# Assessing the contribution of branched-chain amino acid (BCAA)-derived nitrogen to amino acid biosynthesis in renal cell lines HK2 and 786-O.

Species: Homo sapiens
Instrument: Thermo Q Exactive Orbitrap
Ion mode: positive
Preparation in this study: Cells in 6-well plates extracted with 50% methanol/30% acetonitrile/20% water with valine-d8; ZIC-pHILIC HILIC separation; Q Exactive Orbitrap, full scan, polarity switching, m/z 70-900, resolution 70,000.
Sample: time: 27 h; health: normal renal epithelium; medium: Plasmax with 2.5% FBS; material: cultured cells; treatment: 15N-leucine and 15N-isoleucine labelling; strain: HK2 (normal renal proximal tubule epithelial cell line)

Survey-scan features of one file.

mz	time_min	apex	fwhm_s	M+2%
640.748	17.72	1.2e5	10	-
186.917	17.74	1.1e6	17	-
496.829	17.74	9.9e5	14	-
284.875	17.74	8.0e5	12	-
428.795	17.74	3.1e5	10	-
512.803	17.74	2.4e5	9	-
618.766	17.74	2.4e5	8	-
270.899	17.74	2.0e5	12	-
498.828	17.74	1.7e5	10	-
534.785	17.74	1.6e5	8	-
600.730	17.74	1.6e5	13	-
702.748	17.74	1.5e5	9	-
520.809	17.74	1.4e5	7	-
282.838	17.76	1.2e6	14	-
144.922	17.76	5.1e5	12	-
388.802	17.76	4.9e5	10	-
366.821	17.76	4.7e5	13	-
574.803	17.76	3.3e5	12	-
596.784	17.76	2.9e5	9	-
344.839	17.76	2.8e5	10	-
450.803	17.76	2.6e5	10	-
472.785	17.76	2.1e5	9	-
185.923	17.76	1.9e5	8	-
330.863	17.76	1.8e5	9	-
534.758	17.76	1.8e5	6	-
230.907	17.76	1.8e5	12	-
257.135	17.76	1.7e5	38	-
242.878	17.76	1.6e5	18	-
406.804	17.76	1.3e5	9	-
582.810	17.76	1.2e5	6	-
556.766	17.76	1.1e5	9	-
684.711	17.76	9.5e4	9	-
328.865	17.78	1.1e6	14	-
322.831	17.78	7.4e5	12	-
202.891	17.78	5.5e5	15	-
244.883	17.78	5.3e5	14	-
494.766	17.78	3.6e5	10	-
178.873	17.78	3.1e5	13	-
284.836	17.78	2.7e5	11	-
428.821	17.78	2.6e5	12	-
260.856	17.78	1.6e5	10	-
324.829	17.78	1.5e5	10	-
144.880	17.78	1.3e5	11	-
138.919	17.78	1.3e5	17	-
662.730	17.78	1.3e5	8	-
202.885	17.78	1.3e5	15	-
298.812	17.78	1.2e5	9	-
390.800	17.78	1.1e5	9	-
286.873	17.78	1.1e5	10	-
218.895	17.80	7.4e5	21	-
216.867	17.80	4.8e5	14	-
284.866	17.80	4.8e5	19	-
96.927	17.80	3.6e5	14	-
142.948	17.80	3.5e5	48	-
324.859	17.80	3.3e5	18	-
144.909	17.80	2.9e5	17	-
128.994	17.80	2.4e5	9	-
144.919	17.80	2.1e5	15	-
430.821	17.80	1.6e5	17	-
306.882	17.80	1.4e5	11	-
340.832	17.80	1.2e5	14	-
243.119	17.80	1.1e5	46	-
326.180	17.82	2.7e5	23	-
144.937	17.82	1.4e5	13	-
180.903	17.85	2.1e5	15	-
144.947	17.85	1.4e5	18	-
245.978	17.85	1.2e5	20	-
196.937	17.85	9.7e4	11	-
136.075	17.87	9.1e5	40	-
252.048	17.87	4.0e5	78	-
368.957	17.87	1.9e5	32	-
300.840	17.87	1.5e5	12	-
219.929	17.87	1.4e5	17	-
327.174	17.87	1.3e5	20	-
104.070	17.89	9.4e5	11	-
366.960	17.89	5.2e5	27	-
364.963	17.89	5.1e5	28	-
178.902	17.89	3.2e5	19	-
198.922	17.89	2.9e5	23	-
234.869	17.89	1.6e5	17	-
243.980	17.91	6.9e5	23	-
277.094	17.91	4.0e5	82	-
201.109	17.91	1.1e5	57	-
326.208	17.95	9.6e4	82	-
251.054	17.97	3.4e5	76	-
160.180	17.97	2.3e5	206	-
232.040	18.00	6.4e5	83	-
332.161	18.00	1.8e5	74	-
288.006	18.00	1.2e5	23	-
710.074	18.02	1.0e5	8	-
96.957	18.06	3.7e5	74	-
182.948	18.08	1.1e5	59	-
177.976	18.10	9.6e4	55	-
147.983	18.12	1.3e5	145	-
129.138	18.14	7.5e5	367	-
147.162	18.14	3.1e5	214	-
203.222	18.23	2.4e5	205	-
272.032	18.33	1.6e5	55	-
98.984	18.35	8.9e5	39	-
137.983	18.37	5.3e5	71	-
388.226	18.44	1.1e5	95	-
88.075	18.46	8.9e5	53	-
710.644	18.46	1.3e5	9	-
256.058	18.46	9.6e4	83	-
710.503	18.48	9.5e4	16	-
88.112	18.54	4.1e5	288	-
158.165	18.65	3.5e5	77	-
711.072	18.67	9.9e4	17	-
97.991	18.76	1.3e6	59	-
98.984	18.76	9.2e5	24	-
184.073	18.78	2.2e5	157	-
709.788	18.78	9.9e4	19	-
414.848	18.82	1.1e5	85	-
710.502	18.84	1.3e5	17	-
98.984	18.87	8.5e5	6	-
124.041	18.89	1.1e5	30	-
710.218	18.91	1.4e5	38	-
199.179	18.93	9.5e4	80	-
98.984	18.95	9.1e5	5	-
710.076	19.06	1.3e5	21	-
710.930	19.06	1.1e5	21	-
710.787	19.08	1.1e5	23	-
139.111	19.12	1.0e5	84	-
710.645	19.12	1.0e5	32	-
212.127	19.12	9.5e4	65	-
618.569	19.14	1.3e5	17	-
617.945	19.14	1.0e5	13	-
709.788	19.14	1.0e5	23	-
180.044	19.21	7.7e5	320	-
166.064	19.21	1.0e5	156	-
611.182	19.23	1.0e5	103	-
147.168	19.25	5.5e5	211	-
157.028	19.45	2.7e5	189	-
218.110	19.47	1.3e5	281	-
136.075	19.51	1.2e6	126	-
98.984	19.51	9.3e5	38	-
123.040	19.51	7.2e5	198	-
271.143	19.51	2.0e5	34	-
212.084	19.51	1.7e5	100	-
709.931	19.51	1.2e5	47	-
710.360	19.51	1.2e5	14	-
131.106	19.64	1.0e5	125	-
125.038	19.68	1.4e5	147	-
710.502	19.73	1.6e5	44	-
141.091	19.75	1.9e5	271	-
260.879	19.75	1.0e5	71	-
148.096	19.77	1.1e5	71	-
154.086	19.84	1.3e5	75	-
212.064	19.84	1.1e5	48	-
710.929	19.84	1.1e5	14	-
288.224	19.86	9.7e5	299	-
98.984	19.86	9.3e5	30	-
244.154	19.86	1.1e5	164	-
212.108	19.86	1.1e5	22	-
139.050	19.90	1.5e5	142	-
463.146	19.90	1.0e5	213	-
618.695	19.92	1.1e5	10	-
710.644	19.96	9.8e4	40	-
199.179	20.01	1.0e5	14	-
710.787	20.01	9.7e4	22	-
143.039	20.03	8.2e5	95	-
132.076	20.03	5.5e5	5	-
137.071	20.03	5.2e5	5	-
116.070	20.03	3.3e5	258	-
118.086	20.03	1.7e5	59	-
136.105	20.03	1.3e5	332	-
710.218	20.05	1.1e5	21	-
152.128	20.09	3.1e5	293	-
141.050	20.09	2.1e5	179	-
202.068	20.09	1.4e5	90	-
212.127	20.09	1.4e5	23	-
137.079	20.09	1.3e5	324	-
132.102	20.09	1.1e5	278	-
327.027	20.09	9.7e4	27	-
199.179	20.12	9.7e4	10	-
256.058	20.14	1.3e5	88	-
212.985	20.18	1.1e5	111	-
100.039	20.20	1.1e5	199	-
710.502	20.20	1.1e5	18	-
143.039	20.26	9.2e5	14	-
618.945	20.26	1.0e5	23	-
88.075	20.29	9.1e5	5	-
143.106	20.29	1.3e5	251	-
710.074	20.33	1.8e5	8	-
167.012	20.33	9.9e4	177	-
284.196	20.35	2.6e5	94	-
212.032	20.35	1.5e5	83	-
98.984	20.37	9.1e5	28	-
140.997	20.37	2.9e5	179	-
171.959	20.37	9.8e4	74	-
120.023	20.39	1.7e5	98	-
183.101	20.39	1.3e5	194	-
199.179	20.39	9.6e4	47	-
462.145	20.41	2.3e5	230	-
212.086	20.41	1.8e5	64	-
136.112	20.44	5.9e5	331	-
332.278	20.44	3.7e5	137	-
79.021	20.44	1.8e5	251	-
200.172	20.46	1.1e6	324	-
88.075	20.46	9.1e5	10	-
90.091	20.46	2.4e5	333	-
212.084	20.46	2.4e5	80	-
112.120	20.52	2.5e5	307	-
166.046	20.52	1.4e5	173	-
164.066	20.54	6.1e5	215	-
89.059	20.57	1.9e5	291	-
88.075	20.59	9.1e5	20	-
116.002	20.61	1.7e5	178	-
171.137	20.61	1.0e5	84	-
137.071	20.63	8.1e5	5	-
136.061	20.63	7.2e5	328	-
162.112	20.63	3.4e5	9	-
144.927	20.63	2.6e5	6	-
223.050	20.63	1.5e5	185	-
228.006	20.63	1.3e5	10	-
109.064	20.63	1.2e5	170	-
143.039	20.67	9.4e5	67	-
374.062	20.67	2.9e5	102	-
372.065	20.70	3.1e5	102	-
146.081	20.70	1.0e5	244	-
236.896	20.74	1.4e5	80	-
304.265	20.76	1.2e5	224	-
215.163	20.78	1.7e5	244	-
151.111	20.78	1.4e5	239	-
304.262	20.78	9.5e4	198	-
445.163	20.80	1.2e5	26	-
376.059	20.80	1.0e5	92	-
159.007	20.80	9.9e4	84	-
181.028	20.83	1.6e5	169	-
216.066	20.87	8.3e5	113	-
236.072	20.87	2.7e5	105	-
193.094	20.87	1.9e5	72	-
212.064	20.87	1.0e5	18	-
88.075	20.89	7.7e5	5	-
214.098	20.89	2.6e5	137	-
304.229	20.89	1.2e5	272	-
124.041	20.89	9.9e4	63	-
236.148	20.89	9.8e4	154	-
275.103	20.91	1.2e5	62	-
197.016	20.93	1.1e5	97	-
88.075	20.95	1.0e6	8	-
182.023	20.95	7.8e5	211	-
119.039	20.95	3.1e5	132	-
212.105	20.95	2.3e5	194	-
264.158	20.95	1.5e5	234	-
124.096	20.95	1.3e5	141	-
212.086	20.98	1.8e5	32	-
215.093	20.98	1.2e5	208	-
240.170	21.02	1.3e5	75	-
236.112	21.04	5.2e5	262	-
306.253	21.04	2.9e5	262	-
213.094	21.08	1.7e5	150	-
177.054	21.11	3.7e5	333	-
212.108	21.11	1.2e5	23	-
212.084	21.13	2.3e5	58	-
212.103	21.13	1.9e5	140	-
155.106	21.13	1.5e5	278	-
115.075	21.13	1.4e5	136	-
223.096	21.15	2.3e5	326	-
570.455	21.17	1.9e5	18	-
159.065	21.19	2.6e5	236	-
122.081	21.19	1.9e5	198	-
227.102	21.19	1.7e5	146	-
177.112	21.19	1.4e5	222	-
134.081	21.19	1.0e5	158	-
212.081	21.19	9.6e4	47	-
85.051	21.21	1.7e5	183	-
212.064	21.21	1.3e5	19	-
289.227	21.21	1.0e5	244	-
232.190	21.23	5.0e5	43	-
106.086	21.23	2.4e5	294	-
468.388	21.23	2.1e5	17	-
540.445	21.23	1.2e5	17	-
261.159	21.23	1.2e5	53	-
300.200	21.23	1.2e5	152	-
406.221	21.23	1.1e5	32	-
344.227	21.23	1.1e5	241	-
526.430	21.25	3.1e5	13	-
584.471	21.25	1.0e5	10	-
260.221	21.28	5.5e5	21	-
482.403	21.28	3.7e5	17	-
424.362	21.28	2.7e5	17	-
332.161	21.28	2.3e5	21	-
220.133	21.28	2.0e5	21	-
293.221	21.28	1.0e5	18	-
282.203	21.30	2.0e5	22	-
239.148	21.30	2.0e5	38	-
496.419	21.30	1.9e5	16	-
130.966	21.30	1.3e5	64	-
161.096	21.30	1.3e5	27	-
160.096	21.30	1.1e5	78	-
234.185	21.30	1.0e5	34	-
316.187	21.32	9.4e5	19	-
346.030	21.32	5.3e5	289	-
344.033	21.32	5.3e5	288	-
438.377	21.32	5.0e5	13	-
195.122	21.32	4.3e5	29	-
251.175	21.32	4.1e5	30	-
452.393	21.32	2.2e5	16	-
254.993	21.32	1.7e5	316	-
254.173	21.32	1.6e5	52	-
227.200	21.32	1.0e5	16	-
271.201	21.32	1.0e5	31	-
380.336	21.34	2.8e5	17	-
237.195	21.34	2.5e5	40	-
256.174	21.34	1.1e5	13	-
330.216	21.34	9.6e4	25	-
394.351	21.36	4.3e5	14	-
408.367	21.36	3.1e5	13	-
326.208	21.36	2.2e5	18	-
172.133	21.36	2.2e5	75	-
348.027	21.36	1.7e5	254	-
313.190	21.36	1.6e5	23	-
154.122	21.36	1.4e5	44	-
139.050	21.36	1.4e5	150	-
326.987	21.36	1.1e5	320	-
98.984	21.39	1.1e6	61	-
230.247	21.39	1.7e5	17	-
332.998	21.41	4.7e5	329	-
350.325	21.41	3.6e5	16	-
336.309	21.41	2.4e5	17	-
327.027	21.41	1.1e5	35	-
329.024	21.41	1.1e5	136	-
247.226	21.43	1.7e5	18	-
168.123	21.43	1.2e5	120	-
224.164	21.43	9.5e4	39	-
338.265	21.45	7.4e5	13	-
290.185	21.45	3.5e5	17	-
244.226	21.45	2.2e5	19	-
364.341	21.45	2.2e5	16	-
180.101	21.45	1.5e5	52	-
208.169	21.45	1.3e5	31	-
388.226	21.47	1.3e6	17	-
258.278	21.47	2.1e5	13	-
209.164	21.47	1.4e5	23	-
306.299	21.47	1.1e5	16	-
248.175	21.47	1.0e5	16	-
301.140	21.49	1.7e5	29	-
292.283	21.49	1.3e5	16	-
176.989	21.49	1.0e5	94	-
306.245	21.49	1.0e5	32	-
289.273	21.49	9.9e4	17	-
278.210	21.49	9.6e4	18	-
250.118	21.49	9.6e4	36	-
279.158	21.52	1.2e6	27	-
344.315	21.52	2.1e5	14	-
275.257	21.52	1.9e5	35	-
196.169	21.52	1.2e5	29	-
315.252	21.52	1.1e5	17	-
150.026	21.52	1.1e5	56	-
235.180	21.52	1.0e5	23	-
238.179	21.54	1.9e5	40	-
205.085	21.54	1.8e5	26	-
172.169	21.54	1.2e5	81	-
121.966	21.56	1.6e5	108	-
272.257	21.56	1.4e5	16	-
366.297	21.56	1.3e5	16	-
202.180	21.58	3.9e5	82	-
247.180	21.58	1.1e5	14	-
228.195	21.58	1.1e5	48	-
125.107	21.62	2.2e5	146	-
222.184	21.62	1.0e5	19	-
221.153	21.64	1.1e5	29	-
98.984	21.67	9.0e5	14	-
220.169	21.67	8.4e5	21	-
200.200	21.67	2.2e5	23	-
228.231	21.69	1.2e5	22	-
250.987	21.73	1.8e5	35	-
419.314	21.75	1.6e5	42	-
135.101	21.82	1.2e6	95	-
189.997	21.82	1.4e5	101	-
181.169	21.93	1.1e5	26	-
100.112	21.95	1.1e6	264	-
144.987	21.95	9.5e4	64	-
372.231	22.08	3.8e5	26	-
151.032	22.15	1.0e6	39	-
144.977	22.49	1.1e5	24	-
144.976	22.56	9.9e4	85	-
83.060	22.68	1.2e6	87	-
100.112	22.71	1.3e6	41	-
144.987	22.73	1.1e5	6	-
144.987	22.77	1.4e5	36	-
212.105	22.77	1.0e5	61	-
358.215	22.86	1.7e5	30	-
100.112	22.96	1.3e6	10	-
315.299	22.96	1.5e5	32	-
83.060	23.03	1.2e6	14	-
124.087	23.13	1.1e6	123	-
84.044	23.20	9.3e5	123	-
121.966	23.31	2.2e5	8	-
229.271	23.50	3.1e5	25	-
304.299	23.59	9.8e5	34	-
144.976	23.63	1.0e5	23	-
305.302	23.68	2.4e5	32	-
144.985	23.70	2.0e5	6	-
84.044	24.28	9.8e5	62	-
